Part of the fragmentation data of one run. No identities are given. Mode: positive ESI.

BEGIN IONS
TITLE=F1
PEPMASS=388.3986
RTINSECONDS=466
388.3981 67
361.2042 29
355.8723 11
343.1989 39
318.8745 11
312.9037 11
297.3392 42
296.3329 100
256.1283 12
249.0873 11
189.1292 10
109.1011 12
107.0832 12
91.0567 24
END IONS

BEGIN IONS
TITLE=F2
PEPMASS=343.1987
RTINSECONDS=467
343.1977 100
326.1799 41
252.9119 42
241.0711 53
230.0904 47
229.1134 44
229.0863 48
221.0875 52
216.9172 53
186.9214 42
171.0329 43
128.9848 52
121.1009 49
96.9967 47
END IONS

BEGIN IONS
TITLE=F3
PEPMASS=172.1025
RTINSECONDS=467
170.0998 23
158.9309 24
156.0860 34
152.9565 100
150.0220 25
143.9946 32
138.9457 9
134.9747 18
134.9449 41
132.0085 43
117.9309 21
110.9737 20
105.0056 31
88.0143 24
END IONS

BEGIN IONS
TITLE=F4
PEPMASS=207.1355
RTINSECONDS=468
205.1770 51
190.0801 58
184.9431 72
183.9512 32
179.9940 33
169.1200 45
149.0146 100
148.0662 20
147.9330 59
125.9894 45
END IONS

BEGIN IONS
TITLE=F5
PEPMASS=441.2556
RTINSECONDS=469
390.9122 28
346.0113 32
339.2255 100
331.2225 27
322.2167 27
321.2139 42
320.2014 44
319.1979 43
284.8800 32
264.2758 28
229.1013 40
180.9538 29
158.9710 27
140.1447 28
END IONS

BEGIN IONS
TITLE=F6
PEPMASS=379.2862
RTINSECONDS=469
337.2071 100
336.0480 32
321.3955 30
319.1996 55
313.2120 32
310.9670 32
310.9224 36
297.9146 31
296.9032 40
294.9048 43
269.9189 42
267.2053 31
196.9178 31
188.9103 30
END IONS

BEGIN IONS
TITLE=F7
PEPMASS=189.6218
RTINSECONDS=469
185.0650 58
174.1211 67
172.1330 37
154.9568 53
152.9549 53
150.1269 83
149.1531 34
149.1213 100
148.1146 38
145.0210 42
134.9839 47
134.0941 35
129.0820 52
106.9149 42
END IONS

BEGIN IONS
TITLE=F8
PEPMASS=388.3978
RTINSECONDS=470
388.3931 40
368.3543 21
338.2113 19
333.1284 26
321.8810 19
296.3340 100
260.9346 22
256.8932 22
245.8782 19
233.0706 20
149.0219 23
137.1359 19
97.1104 19
91.0536 21
END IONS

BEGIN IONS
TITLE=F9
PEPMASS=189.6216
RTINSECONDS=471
174.1186 40
172.1278 39
153.9698 38
151.1308 52
150.1213 34
149.1215 100
149.0996 29
137.0101 33
134.9446 61
120.9652 32
117.0680 25
112.9913 40
106.9066 22
101.0824 21
END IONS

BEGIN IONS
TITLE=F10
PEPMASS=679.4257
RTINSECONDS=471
679.4254 100
677.4199 9
664.6245 7
661.1196 6
568.7774 5
560.8032 6
523.1503 5
413.2679 5
378.3330 5
360.8965 5
339.1159 6
338.2808 6
325.2245 8
167.0379 6
END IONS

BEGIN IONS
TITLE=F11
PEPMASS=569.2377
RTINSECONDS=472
569.2388 100
526.3506 9
525.3353 13
507.3351 17
454.8349 8
452.3450 9
444.8589 8
428.8366 9
376.8673 9
325.1922 9
300.8865 9
211.0945 9
187.0221 10
176.9912 16
END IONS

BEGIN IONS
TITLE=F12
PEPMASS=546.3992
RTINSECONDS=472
456.8684 38
451.8076 36
412.8535 36
379.6697 41
375.3912 53
375.2309 39
307.1569 38
302.8955 39
263.1349 42
255.0338 50
171.0407 40
120.0912 42
119.0851 100
115.0548 51
END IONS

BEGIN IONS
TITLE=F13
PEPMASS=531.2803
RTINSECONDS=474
328.8884 6
324.8954 6
263.2027 8
263.1360 17
215.1153 8
157.0996 6
157.0622 7
135.0798 10
134.0767 6
133.1037 11
133.0657 19
120.0908 32
119.0864 100
107.0857 6
END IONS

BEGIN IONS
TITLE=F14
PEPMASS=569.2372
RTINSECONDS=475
569.2372 100
541.2250 5
511.7692 6
463.7943 5
449.1043 6
437.8224 6
410.3018 5
390.0902 5
384.8643 5
351.1091 6
322.8815 5
321.2742 6
271.1267 5
214.0862 5
END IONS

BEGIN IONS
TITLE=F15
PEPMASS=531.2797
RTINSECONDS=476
528.2015 18
502.2422 20
388.2803 21
357.9930 19
319.9984 20
302.0959 21
262.9283 19
175.1199 20
133.0643 37
124.0468 18
120.0920 43
119.0854 100
111.0445 58
104.1081 20
END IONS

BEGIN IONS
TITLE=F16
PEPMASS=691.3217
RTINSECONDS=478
691.3219 100
553.2625 19
550.8001 27
528.8054 19
507.3620 20
504.7966 21
434.3065 21
375.1770 27
373.9021 21
368.9084 21
366.2337 21
330.2722 19
266.2887 19
226.9556 20
END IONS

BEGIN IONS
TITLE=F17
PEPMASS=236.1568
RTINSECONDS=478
223.0449 46
218.9316 100
205.0374 42
200.9502 62
189.0799 42
157.9464 45
157.0198 52
153.0698 56
151.0745 42
149.1142 43
149.0170 46
133.0762 41
103.0205 42
99.9875 52
END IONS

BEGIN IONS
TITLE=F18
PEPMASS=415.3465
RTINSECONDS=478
372.9099 56
361.2213 64
357.2416 73
346.9300 50
339.2302 50
337.2181 100
306.8654 47
300.9244 45
271.1169 51
217.1400 58
209.0839 55
196.9206 47
184.0700 47
146.9736 52
END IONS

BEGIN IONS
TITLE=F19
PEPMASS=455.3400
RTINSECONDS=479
455.3377 100
415.1049 9
399.9153 7
392.8663 10
322.8958 8
320.8499 7
294.9849 8
291.1173 8
280.0102 8
272.9354 10
247.2376 7
230.9274 9
227.9791 8
147.1208 9
END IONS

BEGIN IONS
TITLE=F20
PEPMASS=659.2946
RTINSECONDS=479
659.2940 100
605.0789 9
571.2244 9
569.7651 12
545.3071 10
501.0432 11
448.3202 11
445.0394 9
440.8300 9
335.2257 10
225.1512 9
212.9927 11
168.0683 9
146.9856 10
END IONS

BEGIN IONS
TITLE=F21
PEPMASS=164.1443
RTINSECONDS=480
149.1227 46
148.1122 36
142.9910 58
137.1126 44
136.1087 58
135.1026 100
134.9516 39
134.1006 75
133.9777 43
124.0845 45
122.0599 34
121.0878 52
120.0826 46
96.9967 57
END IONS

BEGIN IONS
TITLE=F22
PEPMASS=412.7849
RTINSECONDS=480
392.7835 34
380.7757 32
370.8822 49
366.8700 32
354.8744 39
337.2110 100
319.1942 42
313.2136 33
301.1472 34
295.1934 52
265.1176 37
189.1652 32
177.1696 33
147.1184 51
END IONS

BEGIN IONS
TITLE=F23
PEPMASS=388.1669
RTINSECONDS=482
376.6741 28
370.2781 17
365.1543 57
356.1465 20
354.2148 16
345.2205 16
319.2122 19
271.0743 24
189.1693 45
161.1348 29
149.0267 38
148.1221 16
147.1173 100
129.0164 18
END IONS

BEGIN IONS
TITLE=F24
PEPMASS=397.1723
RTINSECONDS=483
374.6606 34
372.2453 28
370.0867 27
365.1502 56
359.7461 28
356.1411 59
262.0577 27
253.1050 28
201.0474 26
189.1648 40
183.2069 27
147.1184 100
133.9858 54
133.1060 36
END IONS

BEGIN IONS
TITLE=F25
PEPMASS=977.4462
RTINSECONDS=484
910.8004 29
886.6495 27
881.1941 26
819.6386 23
660.4137 28
659.2831 100
553.2784 24
340.2986 34
339.2728 24
338.2808 28
337.1945 46
337.1397 30
337.0995 24
225.1900 30
END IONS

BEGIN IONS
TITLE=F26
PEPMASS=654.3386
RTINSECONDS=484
637.3100 100
605.5588 34
582.2545 49
581.2507 55
524.8340 36
494.8303 35
483.2468 43
418.7663 38
379.2200 32
344.8757 50
226.9556 38
152.0570 41
138.0533 40
117.0896 43
END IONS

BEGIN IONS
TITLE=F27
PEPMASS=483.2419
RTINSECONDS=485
483.2408 100
481.2778 12
409.3549 11
340.2419 11
337.2092 14
333.1974 11
325.9822 13
218.1235 11
203.1864 11
171.0641 12
155.0336 18
142.9400 86
137.0194 10
110.0698 11
END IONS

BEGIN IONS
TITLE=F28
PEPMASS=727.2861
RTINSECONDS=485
672.2344 35
661.2961 42
660.2903 68
659.3160 81
587.5382 38
490.3778 54
447.4020 39
398.8931 43
388.9041 39
340.3007 70
339.2896 100
339.2148 39
146.9856 45
121.1075 46
END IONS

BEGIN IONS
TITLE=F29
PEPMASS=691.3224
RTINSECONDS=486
691.3154 100
606.7739 16
551.9030 16
510.7522 16
510.2440 18
509.7227 24
497.1838 20
493.8391 18
484.2273 16
381.3273 21
288.9319 20
193.1601 15
190.9866 20
184.0726 17
END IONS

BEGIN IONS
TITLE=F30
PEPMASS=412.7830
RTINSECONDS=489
371.1671 43
369.1875 51
357.2290 70
356.8755 71
343.1445 47
339.2249 52
337.2150 100
330.8439 44
320.1943 47
261.9192 56
184.0700 45
181.0261 44
163.0062 48
136.9309 43
END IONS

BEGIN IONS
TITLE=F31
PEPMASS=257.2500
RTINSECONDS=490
255.1768 37
234.9511 39
215.9597 42
199.0657 50
188.9677 37
188.0605 43
158.9259 41
154.9146 52
149.1215 48
144.9467 42
134.9446 49
131.0043 47
123.1198 100
116.9303 45
END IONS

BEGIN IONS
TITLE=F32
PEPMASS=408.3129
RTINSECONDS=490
401.1819 26
352.8789 49
334.2554 29
317.2418 26
315.2422 35
302.8886 28
267.1793 33
250.1844 100
237.9910 26
178.1227 35
172.9512 29
164.1048 40
136.0720 26
122.0621 31
END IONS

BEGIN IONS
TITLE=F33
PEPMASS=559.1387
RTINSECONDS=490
559.1400 100
513.1216 13
424.3152 12
408.3369 12
370.2092 12
303.2247 12
302.2193 26
301.2161 89
275.2616 13
262.8993 14
258.0557 12
256.0200 13
173.0821 14
140.1447 13
END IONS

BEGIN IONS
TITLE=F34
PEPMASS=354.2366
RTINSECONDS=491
349.2358 37
331.2191 61
313.2085 99
310.2059 28
295.1971 100
293.2169 41
280.2334 29
279.2215 31
230.9425 46
222.9141 28
211.1176 32
176.1221 28
162.1155 44
123.1198 36
END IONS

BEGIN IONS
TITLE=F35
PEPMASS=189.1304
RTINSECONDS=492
182.9027 46
177.1166 42
152.9565 31
150.8398 31
150.1293 88
149.1206 100
147.0315 32
135.1088 46
134.0975 41
97.9555 54
96.0874 50
95.0892 35
END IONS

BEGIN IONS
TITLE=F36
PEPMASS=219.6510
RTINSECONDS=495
215.1153 16
200.9317 20
167.0242 23
149.0388 17
149.0120 45
139.0090 18
131.0045 100
127.0393 17
123.1132 19
112.9940 23
110.1012 20
109.1018 38
98.9780 23
95.0989 22
END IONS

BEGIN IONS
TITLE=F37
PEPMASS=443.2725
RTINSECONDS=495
360.2539 21
359.2526 57
344.8314 7
342.2434 15
341.3405 6
341.2403 100
324.2298 14
323.2288 44
317.2099 6
201.9288 6
137.0194 6
131.0008 12
109.1011 6
98.9749 5
END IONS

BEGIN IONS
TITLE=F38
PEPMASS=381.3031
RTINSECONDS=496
360.2521 57
359.2499 58
342.2418 73
341.2406 97
324.2390 56
323.2318 48
295.1866 42
223.0503 62
194.9066 32
149.0129 29
131.0033 100
124.1199 31
112.0298 77
95.0853 30
END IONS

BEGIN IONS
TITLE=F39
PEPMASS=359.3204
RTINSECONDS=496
277.8265 22
229.2128 20
214.2260 23
172.0416 21
153.1314 20
150.1391 20
145.1216 19
123.1164 24
111.1184 21
110.1080 23
109.1020 100
97.1006 21
96.1030 22
95.0846 44
END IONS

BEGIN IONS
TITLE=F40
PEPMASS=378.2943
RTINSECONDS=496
360.2543 5
359.2495 10
341.3076 4
341.2383 15
323.2267 11
245.1620 46
226.1557 5
223.0515 38
149.0127 8
131.0026 7
121.0367 5
114.0265 8
112.0293 100
95.0863 5
END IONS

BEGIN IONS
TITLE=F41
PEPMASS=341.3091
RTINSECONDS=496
324.1773 31
273.1064 49
249.0434 39
237.9173 36
234.9002 41
209.0752 34
169.0605 57
167.0327 51
149.0146 35
124.1199 36
109.1039 100
103.0751 70
101.0604 36
95.0865 54
END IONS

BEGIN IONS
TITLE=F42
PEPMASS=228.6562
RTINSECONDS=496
227.0875 24
208.1353 12
201.9458 56
168.0786 31
167.0275 44
165.9260 41
153.0082 33
149.0151 72
131.0022 100
112.9870 47
112.0834 36
98.9745 37
84.9586 8
END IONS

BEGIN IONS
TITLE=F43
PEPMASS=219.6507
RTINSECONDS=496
185.1381 10
181.9887 10
176.0640 13
160.1123 10
149.0130 28
138.1399 10
133.9754 12
133.0326 16
131.0023 100
112.9925 52
106.8634 10
100.9884 11
98.9805 14
95.0853 10
END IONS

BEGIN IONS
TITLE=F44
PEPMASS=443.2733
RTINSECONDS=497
382.2708 8
378.7512 7
363.2495 10
360.2588 10
359.2511 59
343.2386 9
342.2451 23
341.2401 100
324.2326 11
323.2311 30
292.6855 7
177.0175 9
165.0478 7
112.9905 6
END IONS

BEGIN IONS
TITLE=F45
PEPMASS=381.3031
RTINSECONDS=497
360.2536 38
359.2495 57
342.2492 24
341.2393 100
339.2307 27
334.8633 23
331.2194 27
323.2311 37
259.0989 24
131.0047 76
112.0296 71
103.0225 31
98.0225 27
95.0834 26
END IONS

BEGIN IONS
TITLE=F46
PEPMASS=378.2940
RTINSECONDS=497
341.2408 15
332.9250 8
331.2314 11
323.2321 24
321.2184 11
267.2672 17
246.1671 15
245.1617 70
243.9441 9
223.0509 38
216.0738 9
149.0146 8
131.0048 27
112.0295 100
END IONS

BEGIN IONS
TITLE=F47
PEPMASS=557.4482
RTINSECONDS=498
506.3673 16
478.3331 16
465.3342 16
459.1727 16
438.1306 15
409.7859 20
380.2749 16
378.7924 60
378.2941 100
359.2404 21
297.2452 15
251.0796 16
226.9526 30
199.1359 19
END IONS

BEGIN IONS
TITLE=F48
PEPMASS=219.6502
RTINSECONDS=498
214.9869 27
203.0644 20
201.0474 24
185.0460 20
170.9666 23
170.1283 24
167.0236 23
149.0146 40
143.0862 26
135.1181 21
131.0025 100
123.1198 52
116.9841 19
112.9921 22
END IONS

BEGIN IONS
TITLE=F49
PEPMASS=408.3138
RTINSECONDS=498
359.2335 26
340.2306 30
339.2249 100
321.2127 69
295.1942 21
250.1803 33
242.9349 28
223.0449 22
219.1053 23
192.0056 21
185.0731 21
158.0365 21
150.0920 44
123.0646 22
END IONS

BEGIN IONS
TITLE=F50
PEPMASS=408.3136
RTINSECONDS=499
360.2408 15
357.2361 30
340.2259 32
339.2238 100
321.2134 54
316.8484 11
314.2077 12
313.2183 11
264.2743 10
262.2640 11
239.2453 10
192.1353 11
184.0745 21
136.0705 11
END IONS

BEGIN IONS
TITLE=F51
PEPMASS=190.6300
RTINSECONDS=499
173.0690 18
154.9518 31
150.1209 36
149.1200 100
148.8713 15
135.0949 32
134.0952 81
133.0785 31
123.9670 26
122.9719 37
121.0768 38
109.1052 98
108.9037 30
END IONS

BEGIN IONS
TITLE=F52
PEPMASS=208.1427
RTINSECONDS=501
165.1424 9
154.9815 20
151.1503 60
149.0154 100
140.9563 31
139.0114 47
131.9970 16
131.0026 90
126.8935 26
112.9928 40
100.9864 45
END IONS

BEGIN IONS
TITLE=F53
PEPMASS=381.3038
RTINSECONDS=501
359.2473 45
343.2390 59
342.2406 67
341.2413 100
325.2474 30
324.2358 36
227.0515 26
223.0516 35
167.0173 28
149.0167 37
132.0062 39
131.0040 78
112.0306 78
103.0226 27
END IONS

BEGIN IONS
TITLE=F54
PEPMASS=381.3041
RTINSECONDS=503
363.2513 25
361.2572 34
360.2892 23
360.2480 28
359.2569 23
341.2394 82
323.2291 32
221.2266 21
149.0117 45
134.9954 30
131.0042 100
121.0374 23
112.9946 25
112.0276 45
END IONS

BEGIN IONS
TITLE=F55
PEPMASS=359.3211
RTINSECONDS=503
300.2102 13
285.2919 19
249.2687 16
187.1761 15
177.1616 12
159.1407 13
137.1343 26
123.1200 24
111.1182 34
110.1072 14
109.1024 76
97.1030 12
95.1054 13
95.0863 100
END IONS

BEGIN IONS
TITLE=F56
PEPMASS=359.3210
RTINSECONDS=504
322.8493 26
267.2683 29
201.0756 24
193.1996 28
191.9588 25
163.1485 25
151.1455 24
149.0194 30
135.1190 38
123.1171 34
111.1177 43
109.1021 96
97.1054 23
95.0886 100
END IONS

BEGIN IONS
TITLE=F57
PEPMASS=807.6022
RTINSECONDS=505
805.5609 7
804.5617 8
745.4958 9
627.5330 5
463.2287 5
449.2868 6
447.2614 5
445.2979 6
404.2913 7
383.2988 13
382.3043 21
381.3021 100
185.0746 7
184.0748 34
END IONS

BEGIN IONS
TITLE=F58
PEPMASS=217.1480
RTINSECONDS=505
177.1987 17
174.9751 44
168.0399 30
167.0234 43
149.0437 25
149.0165 55
132.0062 34
131.0034 100
112.9914 79
98.9782 62
END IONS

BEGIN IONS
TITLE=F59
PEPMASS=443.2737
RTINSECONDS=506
381.3079 15
360.2544 21
359.2513 100
342.8644 8
342.2478 20
341.7303 9
341.2420 75
324.2372 13
323.2316 64
247.1156 9
233.1222 8
137.0192 8
109.1073 11
95.0853 9
END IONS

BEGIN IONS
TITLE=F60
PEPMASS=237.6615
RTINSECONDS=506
228.0933 17
211.1263 12
199.9202 14
193.1463 20
184.1429 16
177.0928 16
167.0244 56
149.0139 74
131.0034 100
125.0952 14
123.1109 13
112.9897 30
109.1052 19
106.0257 19
END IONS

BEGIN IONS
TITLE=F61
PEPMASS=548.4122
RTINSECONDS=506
530.4101 44
398.8096 41
395.4243 39
376.3972 100
344.0373 48
342.2493 45
331.2039 46
313.2172 37
277.1436 38
233.0918 52
195.1039 44
193.1241 39
165.0964 60
155.0088 41
END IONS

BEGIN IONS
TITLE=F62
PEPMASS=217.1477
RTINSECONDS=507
200.9515 10
200.9289 21
198.2074 11
196.0558 12
193.1435 28
179.0021 20
165.1066 24
149.0219 26
134.9215 22
134.0767 24
131.0016 100
117.0637 19
107.0610 19
END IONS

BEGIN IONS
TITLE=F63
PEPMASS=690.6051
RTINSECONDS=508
668.5038 17
598.9653 16
568.2175 23
526.8394 16
451.5031 17
383.3080 14
382.3059 46
381.3014 100
333.2852 17
332.2924 33
283.9034 16
262.9348 15
184.0763 25
128.9554 21
END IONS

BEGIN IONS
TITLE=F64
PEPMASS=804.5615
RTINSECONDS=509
804.5551 75
792.3833 24
746.4883 40
745.4888 31
702.7310 25
697.2463 23
677.7203 29
622.4847 29
419.1329 23
414.2660 23
395.1734 28
389.3202 24
185.0792 24
184.0744 100
END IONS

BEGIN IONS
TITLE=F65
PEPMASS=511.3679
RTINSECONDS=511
511.3641 100
509.4082 15
493.5649 13
492.5573 20
490.8054 15
487.6712 22
370.1058 14
359.2480 12
341.2412 14
315.2403 14
304.9634 15
251.1269 13
197.9861 16
146.0654 13
END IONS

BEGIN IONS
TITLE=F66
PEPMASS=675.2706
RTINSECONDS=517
675.2743 100
673.4373 10
611.3073 9
562.8127 11
542.3090 8
444.8463 9
408.1680 14
407.1485 49
339.0133 9
336.9272 9
265.9608 10
226.9574 13
139.1029 9
135.0001 9
END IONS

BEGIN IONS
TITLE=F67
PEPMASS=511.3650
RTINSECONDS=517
511.3654 100
407.8263 18
398.8335 20
333.2628 22
264.2758 29
258.8716 19
258.2731 21
254.2843 22
243.1025 21
242.9163 21
240.9167 21
240.2684 25
235.0893 23
123.0778 24
END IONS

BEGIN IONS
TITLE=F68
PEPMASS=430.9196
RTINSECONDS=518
424.3275 29
374.1407 29
364.7156 29
346.8967 30
345.9225 29
328.6539 34
324.3028 33
227.9621 30
226.9536 100
184.0727 29
167.0404 29
158.9650 79
147.1235 39
105.0688 28
END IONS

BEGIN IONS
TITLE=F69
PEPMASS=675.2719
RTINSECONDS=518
675.2731 100
565.3320 11
551.9124 10
491.8112 12
410.4751 13
409.1496 10
408.1658 13
407.1416 52
336.9242 10
265.1144 11
227.9641 11
184.0754 11
158.9610 12
115.0228 11
END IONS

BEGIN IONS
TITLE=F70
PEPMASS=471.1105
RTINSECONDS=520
370.8566 19
345.1160 22
302.9925 23
286.0426 23
279.9103 19
270.0170 22
193.0799 18
175.1146 22
173.1177 57
172.1184 100
135.0117 28
117.0586 23
116.0527 81
99.0241 23
END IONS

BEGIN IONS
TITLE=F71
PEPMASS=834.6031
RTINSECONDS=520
831.6016 23
830.5803 20
776.5986 18
774.5623 18
768.5969 33
767.6036 32
766.5930 19
493.4934 29
492.4823 100
475.4847 25
264.2752 42
252.2793 18
236.2392 26
184.0744 36
END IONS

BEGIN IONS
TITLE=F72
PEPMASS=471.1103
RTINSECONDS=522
435.1571 29
428.2228 27
382.8445 25
343.2072 44
304.9599 37
236.9697 27
230.9335 32
226.9586 27
200.9564 82
187.1419 39
172.1186 100
135.0024 24
116.0506 31
76.9200 26
END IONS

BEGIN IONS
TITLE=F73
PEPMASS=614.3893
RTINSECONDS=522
522.5269 10
521.5198 28
520.5114 27
502.5054 27
366.1429 31
264.2728 23
226.9538 10
204.0883 54
186.0805 36
169.0687 16
168.0668 100
139.0601 10
138.0573 76
126.0576 16
END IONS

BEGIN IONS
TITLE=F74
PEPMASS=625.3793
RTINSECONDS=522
625.3749 28
623.0419 28
622.0325 39
616.8635 29
616.3763 44
616.2971 31
569.3281 31
502.5096 47
284.6886 28
282.2879 40
265.2697 35
264.2728 100
168.0580 28
138.0533 26
END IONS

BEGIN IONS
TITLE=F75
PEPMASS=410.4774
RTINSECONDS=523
410.4765 100
339.2284 8
305.1650 7
289.8698 7
280.2600 7
272.1337 6
264.2661 6
250.1816 7
210.9788 7
196.9402 7
185.0189 8
163.0062 8
150.1293 6
125.0040 11
END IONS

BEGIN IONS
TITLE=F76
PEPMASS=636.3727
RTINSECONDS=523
636.3669 43
634.8569 62
634.3731 51
633.8605 45
633.3595 50
599.9106 46
582.2120 49
294.9439 55
270.9760 42
266.1393 52
239.0883 43
226.9508 100
158.9585 40
153.0526 41
END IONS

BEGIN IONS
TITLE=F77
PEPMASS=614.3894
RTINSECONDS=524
521.5200 31
520.5156 91
502.4904 27
420.9276 15
366.1429 62
264.3070 18
264.2728 55
204.0892 100
186.0774 36
168.0670 84
139.0598 23
138.0563 46
126.0536 41
96.0444 17
END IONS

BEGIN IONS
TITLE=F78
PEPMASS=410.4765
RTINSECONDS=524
410.4770 100
359.2616 13
358.2453 16
345.1974 18
344.1997 12
340.2301 25
339.2278 15
333.2011 13
326.2410 13
309.1692 13
301.1449 15
263.1349 15
184.0795 14
153.0230 17
END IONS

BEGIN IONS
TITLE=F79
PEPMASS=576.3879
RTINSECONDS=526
576.3948 100
534.2472 50
533.2357 58
519.0117 56
484.8844 49
446.9686 59
439.2602 45
408.3127 45
338.9034 48
292.9069 48
243.9534 51
226.9496 54
220.9337 56
133.0877 51
END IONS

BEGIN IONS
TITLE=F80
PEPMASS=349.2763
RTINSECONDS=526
312.3232 28
291.1622 45
209.0781 100
END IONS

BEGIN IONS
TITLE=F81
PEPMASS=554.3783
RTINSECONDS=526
554.3784 100
551.3187 19
529.8220 17
518.8530 19
507.2500 18
498.9071 16
431.8795 15
286.0435 18
278.8957 25
249.1031 23
226.9548 20
188.1097 20
174.9356 20
123.0469 16
END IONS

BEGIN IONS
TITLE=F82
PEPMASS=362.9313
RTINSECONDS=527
361.1592 32
360.2672 25
345.8966 27
324.2419 34
321.0638 27
305.1894 40
300.8893 20
282.9150 22
232.0599 20
230.0603 29
226.9436 34
159.9688 25
158.9645 100
150.0269 24
END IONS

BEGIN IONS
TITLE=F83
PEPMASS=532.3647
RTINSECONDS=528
532.3651 100
530.4084 21
527.1683 11
513.3687 12
416.8990 10
390.8532 12
352.8304 18
288.9286 12
264.9653 15
262.9272 19
255.1291 13
193.0827 12
166.0875 17
124.1222 15
END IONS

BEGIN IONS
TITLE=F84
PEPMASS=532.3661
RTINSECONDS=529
532.3639 100
530.4176 28
529.4006 25
512.8908 26
481.0225 34
455.7546 30
403.0376 27
391.7705 36
352.9388 27
329.2474 35
327.9507 27
288.9421 31
200.9486 29
188.1015 28
END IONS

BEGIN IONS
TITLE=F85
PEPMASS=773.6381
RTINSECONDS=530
226.9553 4
185.0779 12
184.0754 100
END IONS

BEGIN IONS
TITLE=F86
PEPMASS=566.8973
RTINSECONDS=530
565.3441 59
501.2214 58
433.1956 64
402.2828 54
392.7874 46
390.8569 46
321.0424 56
313.2066 49
241.1082 46
226.9536 100
212.1048 42
191.1875 50
158.9669 46
135.0070 54
END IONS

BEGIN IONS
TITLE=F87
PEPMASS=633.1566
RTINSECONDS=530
633.1536 33
631.4058 19
630.3534 18
598.3858 18
520.8314 19
454.7991 18
445.3333 25
329.2464 100
279.1583 22
230.9335 17
226.9531 30
225.1035 20
138.0533 17
135.0070 18
END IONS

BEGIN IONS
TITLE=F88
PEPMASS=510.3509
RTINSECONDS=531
510.3560 100
492.5662 27
485.8315 27
429.2283 25
413.2539 27
347.8908 25
342.1904 26
330.2433 25
322.2667 28
313.2488 29
279.2115 23
240.9228 27
213.0421 29
158.9727 27
END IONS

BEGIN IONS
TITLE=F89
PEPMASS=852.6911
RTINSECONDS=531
852.6935 6
850.6755 10
815.5300 5
813.0483 5
810.0038 5
807.9940 5
782.5652 7
604.8342 5
584.6204 7
558.8275 5
410.2252 5
395.2525 6
185.0784 11
184.0759 100
END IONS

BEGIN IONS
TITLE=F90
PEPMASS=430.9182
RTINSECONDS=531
389.1710 41
365.2631 43
365.2289 46
363.2879 45
363.1742 37
341.2339 42
325.2676 39
319.1090 36
312.3126 39
271.1267 61
227.9611 35
226.9530 71
158.9650 100
137.0590 39
END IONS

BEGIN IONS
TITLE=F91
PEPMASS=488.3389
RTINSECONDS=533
488.3423 100
485.3754 18
447.0864 16
341.2375 16
331.2567 24
306.9163 17
282.0654 19
267.9671 17
247.9265 22
247.2470 19
241.9185 16
226.9526 18
158.9560 20
129.9880 15
END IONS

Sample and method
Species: Homo sapiens
Instrument: maXis
Preparation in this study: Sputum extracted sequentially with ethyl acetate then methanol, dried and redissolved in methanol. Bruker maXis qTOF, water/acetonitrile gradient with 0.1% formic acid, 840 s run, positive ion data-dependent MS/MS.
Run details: method: Bruker maXis qTOF, positive mode, LC-MS/MS; clinical group: cystic fibrosis; extract: ethyl acetate then methanol; material: sputum
Study: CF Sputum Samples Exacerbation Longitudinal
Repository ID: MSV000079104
